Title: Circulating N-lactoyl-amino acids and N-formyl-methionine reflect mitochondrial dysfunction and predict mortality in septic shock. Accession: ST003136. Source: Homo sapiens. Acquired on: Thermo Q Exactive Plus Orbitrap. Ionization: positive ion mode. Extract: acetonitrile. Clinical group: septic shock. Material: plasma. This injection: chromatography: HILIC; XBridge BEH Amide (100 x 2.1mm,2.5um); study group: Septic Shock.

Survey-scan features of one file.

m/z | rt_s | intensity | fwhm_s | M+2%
158.092 | 487 | 1.1e6 | 10 | -
70.065 | 487 | 7.9e5 | 12 | -
191.139 | 487 | 6.9e5 | 11 | -
99.092 | 487 | 5.0e5 | 5 | -
252.134 | 487 | 4.5e5 | 8 | -
155.079 | 487 | 2.4e5 | 33 | -
147.106 | 487 | 2.4e5 | 7 | -
157.108 | 487 | 1.9e5 | 20 | -
365.188 | 487 | 1.7e5 | 8 | -
345.148 | 487 | 1.0e5 | 13 | -
463.162 | 487 | 6.5e4 | 16 | -
127.098 | 489 | 1.1e6 | 7 | -
148.110 | 489 | 3.0e5 | 5 | -
159.611 | 489 | 1.3e5 | 7 | -
147.121 | 489 | 1.2e5 | 13 | -
132.077 | 489 | 8.9e4 | 8 | -
162.126 | 489 | 8.5e4 | 10 | -
113.107 | 489 | 7.5e4 | 10 | -
175.112 | 490 | 1.0e6 | 16 | -
88.076 | 490 | 5.6e5 | 13 | -
75.055 | 490 | 5.2e5 | 13 | -
85.040 | 490 | 2.0e5 | 480 | -
74.024 | 490 | 1.5e5 | 16 | -
183.110 | 490 | 1.2e5 | 10 | -
112.076 | 490 | 1.1e5 | 15 | -
375.138 | 490 | 1.1e5 | 11 | -
327.009 | 490 | 9.5e4 | 28 | -
321.224 | 490 | 8.2e4 | 8 | -
536.078 | 490 | 7.4e4 | 23 | -
638.220 | 490 | 7.4e4 | 15 | -
98.071 | 490 | 7.2e4 | 324 | -
82.065 | 490 | 6.4e4 | 17 | -
129.102 | 491 | 1.1e6 | 11 | -
359.164 | 491 | 4.6e5 | 12 | -
185.069 | 491 | 3.6e5 | 16 | -
100.076 | 491 | 3.1e5 | 17 | -
104.071 | 491 | 3.1e5 | 12 | -
207.051 | 491 | 3.1e5 | 15 | -
293.218 | 491 | 2.6e5 | 11 | -
149.023 | 491 | 2.4e5 | 122 | -
190.157 | 491 | 2.3e5 | 8 | -
337.182 | 491 | 1.8e5 | 10 | -
101.107 | 491 | 1.8e5 | 16 | -
98.096 | 491 | 1.8e5 | 8 | -
527.252 | 491 | 1.6e5 | 11 | -
479.123 | 491 | 1.2e5 | 13 | -
97.076 | 491 | 1.2e5 | 38 | -
98.060 | 491 | 1.1e5 | 17 | -
279.203 | 491 | 1.0e5 | 15 | -
179.629 | 491 | 9.9e4 | 5 | -
162.125 | 491 | 9.6e4 | 10 | -
439.203 | 491 | 6.5e4 | 13 | -
213.160 | 491 | 6.3e4 | 22 | -
99.092 | 492 | 7.5e5 | 11 | -
128.071 | 492 | 6.3e5 | 17 | -
80.050 | 492 | 3.7e5 | 28 | -
74.096 | 492 | 3.2e5 | 13 | -
85.065 | 492 | 1.7e5 | 11 | -
315.200 | 492 | 1.4e5 | 10 | -
117.102 | 492 | 1.3e5 | 20 | -
116.107 | 492 | 1.2e5 | 6 | -
144.138 | 492 | 1.1e5 | 8 | -
485.144 | 492 | 7.7e4 | 18 | -
134.094 | 492 | 7.5e4 | 30 | -
311.035 | 493 | 2.2e5 | 23 | -
175.143 | 493 | 1.5e5 | 22 | -
116.090 | 493 | 1.4e5 | 28 | -
119.090 | 493 | 9.4e4 | 464 | -
457.141 | 493 | 8.6e4 | 11 | -
477.150 | 493 | 8.3e4 | 16 | -
116.075 | 493 | 7.4e4 | 24 | -
387.030 | 493 | 7.0e4 | 20 | -
133.103 | 493 | 6.4e4 | 25 | -
163.133 | 493 | 5.9e4 | 23 | -
179.128 | 495 | 1.0e6 | 10 | -
260.197 | 495 | 6.8e5 | 9 | -
289.053 | 495 | 3.7e5 | 21 | -
147.108 | 495 | 3.0e5 | 9 | -
130.106 | 495 | 7.7e4 | 10 | -
357.249 | 496 | 7.0e5 | 11 | -
72.081 | 496 | 1.1e5 | 37 | -
144.102 | 497 | 3.7e5 | 10 | -
273.080 | 497 | 1.2e5 | 20 | -
171.053 | 497 | 6.6e4 | 21 | -
514.096 | 498 | 1.2e5 | 34 | -
492.114 | 498 | 1.0e5 | 26 | -
209.129 | 498 | 9.3e4 | 10 | -
129.102 | 500 | 5.6e5 | 11 | -
231.069 | 500 | 1.0e5 | 28 | -
132.077 | 500 | 7.2e4 | 7 | -
99.067 | 501 | 8.2e4 | 367 | -
144.982 | 502 | 2.5e5 | 98 | -
185.129 | 502 | 7.0e4 | 15 | -
126.091 | 502 | 6.4e4 | 16 | -
88.076 | 506 | 5.4e5 | 14 | -
309.166 | 507 | 8.4e4 | 34 | -
114.066 | 508 | 4.3e5 | 213 | -
146.980 | 508 | 1.3e5 | 200 | -
147.119 | 508 | 8.5e4 | 13 | -
186.912 | 508 | 8.0e4 | 196 | -
132.077 | 508 | 7.7e4 | 10 | -
144.982 | 510 | 2.4e5 | 179 | -
176.142 | 515 | 6.4e4 | 11 | -
132.077 | 515 | 5.8e4 | 14 | -
128.954 | 516 | 6.9e5 | 28 | -
130.123 | 516 | 6.9e4 | 13 | -
110.071 | 522 | 3.0e5 | 135 | -
298.188 | 528 | 5.1e5 | 10 | -
325.161 | 528 | 6.0e4 | 20 | -
122.081 | 529 | 1.4e6 | 211 | -
130.050 | 529 | 8.5e5 | 105 | -
170.093 | 529 | 7.1e5 | 80 | -
104.071 | 529 | 3.7e5 | 412 | -
89.035 | 529 | 1.2e5 | 406 | -
189.087 | 529 | 1.0e5 | 80 | -
509.933 | 530 | 5.8e4 | 63 | -
383.965 | 540 | 9.0e4 | 81 | -
159.149 | 542 | 3.8e5 | 31 | -
331.054 | 542 | 2.0e5 | 79 | -
156.077 | 544 | 1.4e6 | 99 | -
367.991 | 544 | 7.1e5 | 76 | 2
128.954 | 544 | 6.2e5 | 14 | -
465.968 | 544 | 1.8e5 | 80 | -
344.014 | 544 | 1.6e5 | 62 | -
443.986 | 544 | 1.4e5 | 69 | -
405.947 | 544 | 9.2e4 | 66 | -
148.061 | 544 | 8.5e4 | 98 | -
324.002 | 545 | 6.5e4 | 63 | -
235.093 | 547 | 5.3e5 | 79 | -
389.973 | 547 | 3.4e5 | 81 | -
363.036 | 548 | 6.6e4 | 63 | -
487.951 | 558 | 1.3e5 | 76 | -
302.020 | 558 | 9.5e4 | 71 | -
214.032 | 570 | 9.8e4 | 90 | -
128.954 | 571 | 6.8e5 | 27 | -
103.123 | 572 | 6.6e4 | 53 | -
147.077 | 591 | 7.0e5 | 12 | -
128.954 | 596 | 7.5e5 | 22 | -
142.948 | 596 | 7.2e5 | 105 | -
147.077 | 600 | 6.4e5 | 12 | -
158.922 | 600 | 9.0e4 | 311 | -
142.948 | 605 | 7.2e5 | 8 | -
147.113 | 615 | 9.4e5 | 8 | -
128.954 | 615 | 8.1e5 | 135 | -
147.077 | 615 | 5.4e5 | 76 | -
144.928 | 615 | 2.3e5 | 217 | -
339.038 | 615 | 9.6e4 | 185 | -
147.113 | 622 | 9.0e5 | 8 | -
142.948 | 622 | 7.7e5 | 16 | -
142.948 | 628 | 7.4e5 | 24 | -
164.930 | 628 | 3.9e5 | 237 | -
104.992 | 628 | 1.1e5 | 276 | -
180.904 | 630 | 1.1e5 | 234 | -
168.946 | 643 | 5.9e4 | 193 | -
142.948 | 653 | 6.8e5 | 8 | -
116.071 | 653 | 5.4e5 | 138 | -
118.086 | 664 | 1.4e6 | 196 | -
175.119 | 664 | 1.0e6 | 46 | -
142.948 | 664 | 7.4e5 | 21 | -
262.907 | 664 | 1.2e5 | 255 | -
242.908 | 664 | 8.4e4 | 190 | -
142.948 | 681 | 6.8e5 | 18 | -
220.926 | 681 | 3.0e5 | 235 | -
236.899 | 681 | 6.0e4 | 193 | -
300.892 | 682 | 9.8e4 | 206 | -
340.884 | 682 | 6.3e4 | 152 | -
142.948 | 698 | 6.1e5 | 7 | -
156.077 | 699 | 4.0e5 | 7 | -
142.948 | 705 | 6.6e5 | 17 | -
156.077 | 705 | 4.2e5 | 24 | -
122.081 | 718 | 9.1e5 | 36 | -
142.948 | 726 | 5.9e5 | 9 | -
142.948 | 731 | 5.8e5 | 8 | -
142.948 | 745 | 5.0e5 | 52 | -
215.016 | 749 | 2.2e5 | 161 | -
114.066 | 772 | 2.5e5 | 9 | -
114.066 | 780 | 2.5e5 | 9 | -
368.999 | 780 | 8.1e4 | 120 | -
122.081 | 788 | 9.1e5 | 48 | -
347.017 | 788 | 2.0e5 | 111 | -
203.053 | 788 | 9.9e4 | 107 | -
114.066 | 797 | 2.4e5 | 8 | -
126.055 | 800 | 1.3e5 | 170 | -
198.944 | 802 | 2.0e5 | 124 | -
176.962 | 810 | 1.9e5 | 125 | -
114.066 | 814 | 2.5e5 | 9 | -
180.087 | 814 | 1.1e5 | 164 | -
122.081 | 818 | 1.1e6 | 34 | -
108.044 | 818 | 6.7e4 | 170 | -
276.921 | 819 | 5.8e4 | 203 | -
144.066 | 826 | 8.4e4 | 357 | -
135.081 | 827 | 2.0e5 | 157 | -
119.086 | 827 | 1.8e5 | 160 | -
290.906 | 831 | 7.2e4 | 69 | -
161.024 | 833 | 3.2e5 | 63 | -
214.090 | 833 | 2.7e5 | 110 | -
224.965 | 833 | 1.0e5 | 66 | -
168.998 | 833 | 9.2e4 | 61 | -
106.068 | 833 | 7.5e4 | 183 | -
88.058 | 838 | 9.5e4 | 119 | -
